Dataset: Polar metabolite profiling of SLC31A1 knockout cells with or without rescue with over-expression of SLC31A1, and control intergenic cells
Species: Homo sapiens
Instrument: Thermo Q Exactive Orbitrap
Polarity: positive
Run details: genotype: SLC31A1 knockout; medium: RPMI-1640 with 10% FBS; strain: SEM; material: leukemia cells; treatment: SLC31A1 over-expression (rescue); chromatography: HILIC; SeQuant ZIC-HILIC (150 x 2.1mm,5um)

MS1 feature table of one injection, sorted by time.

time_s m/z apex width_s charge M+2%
5 101.107 5.9e5 10 - -
7 188.024 9.3e5 9 - -
7 231.135 6.8e5 16 - -
7 234.099 4.0e5 15 - -
7 207.088 3.7e5 79 - -
7 176.101 2.9e5 31 - -
8 179.093 3.8e6 22 - -
8 193.108 3.7e6 15 - -
8 155.093 3.4e6 15 - -
8 139.098 3.2e6 15 - -
8 220.119 2.8e6 15 - -
8 167.093 2.8e6 31 - -
8 181.108 2.8e6 15 - -
8 170.092 2.5e6 13 - -
8 202.109 2.5e6 81 - -
8 169.108 2.5e6 15 - -
8 168.113 2.4e6 15 1 -
8 117.066 2.4e6 6 - -
8 123.066 2.3e6 79 - -
8 177.113 2.2e6 16 - -
8 194.104 2.1e6 13 - -
8 206.104 2.1e6 15 - -
8 113.071 2.1e6 15 - -
8 208.119 2.0e6 13 - -
8 191.093 2.0e6 22 - -
8 205.108 1.9e6 15 - -
8 217.120 1.8e6 15 - -
8 156.077 1.8e6 15 - -
8 165.077 1.7e6 22 - -
8 232.119 1.7e6 22 - -
8 164.082 1.7e6 15 - -
8 197.103 1.6e6 13 - -
8 145.097 1.6e6 15 - -
8 183.124 1.5e6 9 - -
8 218.104 1.4e6 43 - -
8 189.113 1.4e6 16 - -
8 184.108 1.3e6 15 - -
8 234.135 1.3e6 15 - -
8 195.124 1.3e6 15 - -
8 139.087 1.2e6 16 - -
8 209.103 1.2e6 15 - -
8 116.082 1.2e6 15 - -
8 247.130 1.2e6 7 - -
8 182.092 1.2e6 22 - -
8 153.077 1.2e6 31 - -
8 180.113 1.1e6 15 - -
8 195.088 1.1e6 15 - -
8 223.119 1.1e6 15 - -
8 259.130 1.1e6 22 - -
8 211.119 1.1e6 15 - -
8 113.082 1.1e6 31 - -
8 114.066 1.1e6 15 - -
8 222.135 1.0e6 9 - -
8 214.109 1.0e6 24 - -
8 246.135 1.0e6 15 - -
8 183.088 9.9e5 15 - -
8 158.092 9.8e5 15 - -
8 108.056 9.7e5 15 - -
8 219.124 9.3e5 22 - -
8 145.985 9.1e5 36 - -
8 196.119 9.1e5 15 - -
8 243.135 9.0e5 13 - -
8 233.114 8.9e5 13 - -
8 196.108 8.8e5 15 - -
8 224.114 8.8e5 7 - -
8 142.061 8.7e5 31 - -
8 261.146 8.5e5 13 - -
8 236.114 8.4e5 15 - -
8 150.066 8.4e5 45 - -
8 250.130 8.2e5 15 - -
8 141.066 8.2e5 45 - -
8 172.108 8.0e5 13 - -
8 228.124 7.9e5 52 - -
8 235.130 7.9e5 15 - -
8 245.115 7.8e5 15 - -
8 238.130 7.8e5 7 - -
8 182.104 7.7e5 13 - -
8 124.051 7.6e5 13 - -
8 152.093 7.6e5 15 - -
8 192.088 7.6e5 79 - -
8 191.129 7.5e5 9 - -
8 221.103 7.5e5 22 - -
8 203.093 7.2e5 15 - -
8 271.130 7.2e5 15 - -
8 273.146 7.2e5 22 - -
8 89.071 7.1e5 15 - -
8 166.109 6.8e5 16 - -
8 179.129 6.8e5 16 - -
8 199.119 6.7e5 7 - -
8 248.114 6.6e5 22 - -
8 255.135 6.5e5 22 - -
8 192.113 6.5e5 9 - -
8 262.130 6.5e5 13 - -
8 194.092 6.4e5 22 - -
8 182.129 6.4e5 9 - -
8 218.140 6.4e5 9 - -
8 221.140 6.2e5 15 - -
8 205.120 6.1e5 15 - -
8 258.135 5.9e5 15 - -
8 206.140 5.9e5 15 - -
8 155.081 5.8e5 22 - -
8 185.103 5.8e5 22 - -
8 225.134 5.8e5 13 - -
8 210.135 5.8e5 9 - -
8 219.135 5.7e5 13 - -
8 219.099 5.5e5 9 - -
8 270.146 5.3e5 13 - -
8 237.135 5.2e5 9 - -
8 286.141 5.0e5 12 - -
8 222.099 4.9e5 22 - -
8 257.114 4.9e5 13 - -
8 198.099 4.9e5 12 - -
8 164.118 4.8e5 10 - -
8 198.124 4.7e5 21 - -
8 285.146 4.7e5 15 - -
8 176.082 4.7e5 22 - -
8 274.141 4.7e5 12 - -
8 212.114 4.7e5 12 - -
8 245.151 4.7e5 15 - -
8 275.125 4.7e5 9 - -
8 288.157 4.3e5 7 - -
8 203.129 4.3e5 9 - -
8 263.125 4.1e5 22 - -
8 244.130 4.1e5 9 - -
8 268.131 4.1e5 15 - -
8 75.055 4.0e5 16 - -
8 111.075 3.8e5 15 - -
8 253.119 3.7e5 15 - -
8 149.071 3.4e5 13 - -
8 299.161 3.4e5 15 - -
8 107.060 3.4e5 15 - -
8 216.088 3.1e5 81 - -
8 198.087 2.8e5 31 - -
8 162.066 2.8e5 31 - -
8 223.130 2.7e5 7 - -
8 174.087 2.6e5 27 - -
8 225.098 2.5e5 10 - -
8 314.172 2.5e5 18 - -
8 138.077 2.5e5 10 - -
8 313.152 2.5e5 16 - -
8 207.135 2.4e5 12 - -
8 243.030 2.3e5 25 - -
8 268.140 2.1e5 7 - -
8 326.172 2.1e5 7 - -
8 261.110 2.1e5 7 - -
11 235.913 1.0e6 27 - -
11 237.911 2.2e5 30 - -
13 233.915 1.2e6 25 - -
13 189.088 2.1e5 16 - -
13 290.136 2.1e5 10 - -
14 176.093 1.7e6 45 - -
14 102.066 1.7e6 12 - -
14 141.077 1.7e6 15 - -
14 131.081 1.4e6 6 - -
14 180.088 8.7e5 13 - -
14 203.104 7.9e5 15 - -
14 99.067 6.4e5 15 - -
14 138.086 5.9e5 15 - -
14 86.096 5.8e5 7 - -
14 204.088 5.8e5 79 - -
14 157.097 5.7e5 6 - -
14 180.077 5.2e5 15 - -
14 226.130 4.2e5 15 - -
14 174.077 4.2e5 31 - -
14 157.108 4.2e5 15 - -
14 208.108 3.7e5 31 - -
14 114.055 3.6e5 31 - -
14 189.077 3.4e5 15 - -
14 194.117 3.2e5 10 - -
14 186.087 2.9e5 16 - -
14 272.151 2.8e5 45 - -
14 103.050 2.5e5 22 - -
14 159.113 2.3e5 28 - -
20 119.081 2.7e6 6 - -
20 128.118 2.1e6 7 - -
20 86.079 9.3e5 9 - -
20 86.084 6.3e5 7 - -
22 326.173 2.1e5 10 - -
25 234.918 2.6e5 80 - -
28 194.117 3.7e5 33 - -
47 136.062 2.6e6 50 - -
50 128.118 2.0e6 6 - -
50 87.055 1.3e6 6 - -
50 86.084 1.0e6 9 - -
50 172.072 4.6e5 12 - -
50 188.024 3.8e5 12 - -
51 299.161 2.7e5 15 - -
53 199.217 2.4e5 48 - -
54 194.117 3.7e5 14 - -
67 194.118 4.2e5 11 - -
73 188.093 1.7e6 79 1 -
73 211.180 6.1e5 56 - -
73 207.099 2.2e5 41 - -
73 186.087 2.2e5 59 - -
75 125.071 2.6e6 67 1 -
75 87.092 2.5e6 13 - -
75 113.107 1.7e6 32 - -
75 144.113 1.5e6 18 - -
75 146.165 1.3e6 47 - -
75 229.120 8.7e5 26 - -
75 101.107 8.3e5 8 - -
75 241.120 7.0e5 35 - -
75 172.108 5.8e5 10 - -
75 139.123 5.2e5 49 - -
75 115.123 5.1e5 15 - -
75 235.119 5.1e5 11 - -
75 209.140 5.0e5 13 - -
75 186.124 4.5e5 15 - -
75 249.146 4.4e5 18 - -
75 194.118 4.1e5 13 - -
75 221.122 2.9e5 15 - -
75 207.135 2.8e5 15 - -
75 258.146 2.8e5 35 - -
75 158.165 2.7e5 40 - -
75 240.124 2.7e5 35 - -
75 171.124 2.6e5 15 - -
75 194.140 2.6e5 32 - -
75 266.125 2.4e5 29 - -
75 138.077 2.3e5 46 - -
75 155.129 2.2e5 26 - -
75 310.141 2.2e5 55 - -
75 151.106 2.1e5 26 - -
75 297.146 2.1e5 38 - -
75 270.135 2.1e5 47 - -
75 154.109 2.0e5 18 - -
77 173.103 2.6e5 36 - -
78 74.096 2.0e6 53 - -
78 102.128 2.5e5 43 - -
85 128.118 1.7e6 7 - -
88 194.118 3.6e5 8 - -
93 836.546 2.7e6 8 - -
94 904.592 3.6e6 21 1 -
94 619.310 3.0e6 6 - -
94 838.560 3.0e6 8 - -
94 885.368 2.9e6 6 - -
96 820.595 3.9e6 8 - -
96 477.358 3.8e6 11 - -
96 873.558 3.8e6 11 - -
96 568.478 3.2e6 6 - -
96 524.452 3.2e6 6 - -
96 433.332 3.1e6 10 - -
96 605.424 2.9e6 11 - -
96 551.395 2.6e6 6 - -
96 525.335 2.6e6 10 - -
96 791.565 2.6e6 27 - -
96 900.557 2.5e6 8 - -
96 856.584 2.5e6 5 - -
96 499.371 2.5e6 6 - -
96 788.547 2.5e6 8 - -
96 612.505 2.4e6 8 - -
96 656.531 2.2e6 6 - -
98 929.575 3.9e6 21 2 -
98 764.874 3.9e6 19 - -
98 741.481 3.8e6 14 - -
98 561.398 3.7e6 21 - -
98 444.299 3.6e6 19 - -
98 830.010 3.5e6 19 - -
98 610.184 3.4e6 13 - -
98 908.065 3.1e6 25 - -
98 884.793 3.1e6 14 - -
98 639.898 3.0e6 13 - -
98 817.103 3.0e6 11 - -
98 971.588 2.8e6 16 - -
98 685.100 2.6e6 14 - -
98 149.023 2.4e6 10 - -
99 697.762 3.9e6 19 3 -
99 791.090 3.8e6 21 - -
99 703.238 3.8e6 19 - -
99 659.011 3.7e6 16 - -
99 727.447 3.6e6 19 - -
99 785.735 3.6e6 21 - -
99 839.508 3.6e6 22 2 -
99 768.590 3.5e6 24 - -
99 571.856 3.5e6 13 - -
99 527.830 3.4e6 22 - -
99 728.455 3.4e6 11 - -
99 730.701 3.4e6 14 - -
99 641.200 3.3e6 22 - -
99 772.878 3.3e6 17 - -
99 720.849 3.3e6 17 - -
99 718.538 3.2e6 32 - -
99 87.399 3.2e6 21 - -
99 583.114 3.2e6 13 - -
99 647.237 3.0e6 13 - -
99 807.493 2.8e6 21 2 -
99 781.683 2.8e6 13 - -
99 676.588 2.8e6 24 - -
99 551.102 2.8e6 13 - -
99 797.243 2.7e6 9 - -
99 691.263 2.7e6 14 - -
99 917.813 2.6e6 11 - -
99 708.688 2.5e6 9 - -
99 654.575 2.4e6 22 3 -
99 647.405 2.3e6 28 - -
99 631.993 2.3e6 11 - -
99 745.594 2.2e6 22 - -
99 722.506 2.2e6 16 - -
99 451.363 2.1e6 17 - -
99 81.394 2.1e6 17 - -
99 770.605 2.1e6 16 - -
99 794.568 2.0e6 33 - -
99 808.251 1.8e6 11 - -
101 662.080 3.9e6 14 - -
101 763.721 3.9e6 8 - -
101 807.748 3.9e6 19 - -
101 704.525 3.9e6 22 - -
101 538.836 3.7e6 21 2 -
101 691.431 3.7e6 25 - -
101 756.554 3.7e6 25 - -
101 649.604 3.6e6 19 - -
101 905.548 3.6e6 24 2 -
101 572.107 3.6e6 13 - -
101 561.100 3.5e6 19 - -
101 516.824 3.5e6 22 2 -
101 658.410 3.5e6 22 - -
101 712.772 3.4e6 16 - -
101 840.767 3.4e6 17 2 -
101 713.780 3.4e6 13 - -
101 769.557 3.4e6 33 - -
101 465.249 3.3e6 25 - -
101 553.021 3.3e6 21 - -
101 683.925 3.2e6 14 3 -
101 699.441 3.1e6 13 - -
101 763.467 3.1e6 14 - -
101 582.863 3.1e6 9 - -
101 676.822 3.0e6 16 - -
101 927.561 3.0e6 25 2 -
101 895.800 3.0e6 19 - -
101 623.589 3.0e6 13 - -
101 951.588 2.9e6 11 - -
101 792.553 2.9e6 28 - -
101 770.567 2.8e6 35 - -
101 650.206 2.8e6 19 - -
101 949.575 2.8e6 28 - -
101 795.984 2.8e6 24 - -
101 632.194 2.6e6 14 - -
101 724.526 2.5e6 27 - -
101 928.820 2.5e6 9 - -
101 426.369 2.5e6 8 - -
101 707.931 2.4e6 28 - -
101 678.477 2.4e6 13 - -
101 84.620 2.4e6 19 - -
101 505.817 2.2e6 16 - -
101 874.289 2.1e6 9 - -
101 792.592 2.0e6 14 - -
102 685.627 3.9e6 24 - -
102 747.264 3.5e6 21 - -
102 669.250 3.4e6 17 - -
102 506.068 2.7e6 9 - -
102 663.403 2.4e6 19 - -
102 668.018 2.0e6 11 - -
104 566.352 3.5e6 17 - -
104 549.843 3.5e6 21 2 -
104 594.375 3.4e6 22 - -
104 478.975 3.3e6 27 3 -
104 528.838 3.0e6 9 - -
104 676.922 2.8e6 16 - -
104 529.089 2.7e6 14 - -
104 691.597 2.5e6 9 - -
106 764.072 3.9e6 16 - -
106 782.480 3.9e6 9 - -
106 649.804 3.9e6 21 - -
106 650.005 3.8e6 22 - -
106 785.983 3.8e6 17 - -
106 676.755 3.8e6 14 - -
106 744.590 3.8e6 27 - -
106 421.223 3.8e6 22 - -
106 862.024 3.7e6 24 - -
106 528.081 3.6e6 19 - -
106 907.563 3.5e6 25 - -
106 699.104 3.5e6 21 - -
106 640.798 3.5e6 13 - -
106 506.317 3.5e6 16 2 -
106 774.637 3.5e6 30 3 -
106 687.934 3.2e6 21 - -
106 506.982 3.2e6 21 - -
106 753.974 2.9e6 21 - -
106 928.565 2.9e6 27 2 -
106 662.247 2.8e6 16 - -
106 647.571 2.8e6 9 - -
106 906.808 2.7e6 17 - -
106 707.429 2.6e6 21 - -
106 705.939 2.6e6 14 - -
106 492.306 2.5e6 14 - -
106 87.623 1.9e6 32 - -
107 817.997 3.8e6 27 - -
107 795.482 3.6e6 27 - -
107 701.558 3.6e6 21 - -
107 84.507 3.5e6 25 - -
107 838.631 2.9e6 27 - -
107 665.921 2.7e6 21 - -
107 464.299 2.7e6 13 - -
107 528.331 2.5e6 16 - -
107 623.388 2.5e6 8 - -
107 800.616 2.4e6 27 - -
109 750.542 2.9e6 30 - -
109 84.620 2.1e6 17 - -
110 709.445 3.9e6 22 - -
110 343.154 3.6e6 16 - -
110 813.683 3.3e6 24 1 -
